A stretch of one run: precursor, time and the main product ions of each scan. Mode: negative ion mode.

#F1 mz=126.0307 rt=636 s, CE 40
> (126.030,1000)
> (103.141,166)

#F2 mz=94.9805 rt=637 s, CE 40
> (78.959,1000)

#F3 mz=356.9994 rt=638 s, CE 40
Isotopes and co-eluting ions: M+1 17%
> (78.959,1000)
> (259.022,573)
> (246.819,412)
> (194.900,376)
> (96.969,352)
> (176.890,154)
> (96.960,101)
> (238.849,98)
> (196.895,82)
> (177.897,62)
> (315.078,62)
> (58.922,51)

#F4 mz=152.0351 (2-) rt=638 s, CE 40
> (152.035,1000)
> (122.037,253)
> (137.020,70)
> (78.959,47)
> (230.135,31)
> (108.934,23)
> (92.022,22)
> (90.923,21)
> (76.434,14)
> (69.927,14)
> (94.647,13)
> (80.965,13)
> (76.470,13)
> (117.184,12)

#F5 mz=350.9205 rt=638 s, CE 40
> (174.957,1000)
> (156.946,761)
> (116.928,566)
> (78.959,249)
> (300.265,53)
> (250.079,45)

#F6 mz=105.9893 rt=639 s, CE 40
> (59.996,1000)
> (78.959,179)
> (105.989,136)

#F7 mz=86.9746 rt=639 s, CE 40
> (78.959,1000)
> (57.874,26)
> (59.395,23)
> (50.114,22)
> (75.566,21)

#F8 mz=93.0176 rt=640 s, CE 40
> (74.991,1000)
> (76.987,630)
> (73.011,483)
> (65.040,283)

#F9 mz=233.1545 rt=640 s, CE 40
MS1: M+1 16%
> (233.155,1000)
> (78.959,57)
> (96.969,49)
> (100.933,32)
> (115.920,27)
> (70.059,17)
> (72.906,15)
> (94.007,14)
> (56.970,14)

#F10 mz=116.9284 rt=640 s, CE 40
> (100.926,1000)

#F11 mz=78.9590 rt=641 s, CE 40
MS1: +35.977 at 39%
> (78.959,1000)
> (78.919,7)

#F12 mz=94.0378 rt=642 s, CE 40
> (94.038,1000)
> (76.970,689)
> (66.035,96)
> (75.990,42)

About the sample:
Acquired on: Thermo Q Exactive HF-X Orbitrap
Study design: Untargeted metabolomics of mouse cortex and hippocampus compares normal daily sleep, rebound sleep after gentle sleep deprivation, and sickness sleep after LPS injection. All samples were collected at the same time of day to remove circadian effects.
Run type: pooled QC
Method: data-dependent MS/MS, negative mode
Sample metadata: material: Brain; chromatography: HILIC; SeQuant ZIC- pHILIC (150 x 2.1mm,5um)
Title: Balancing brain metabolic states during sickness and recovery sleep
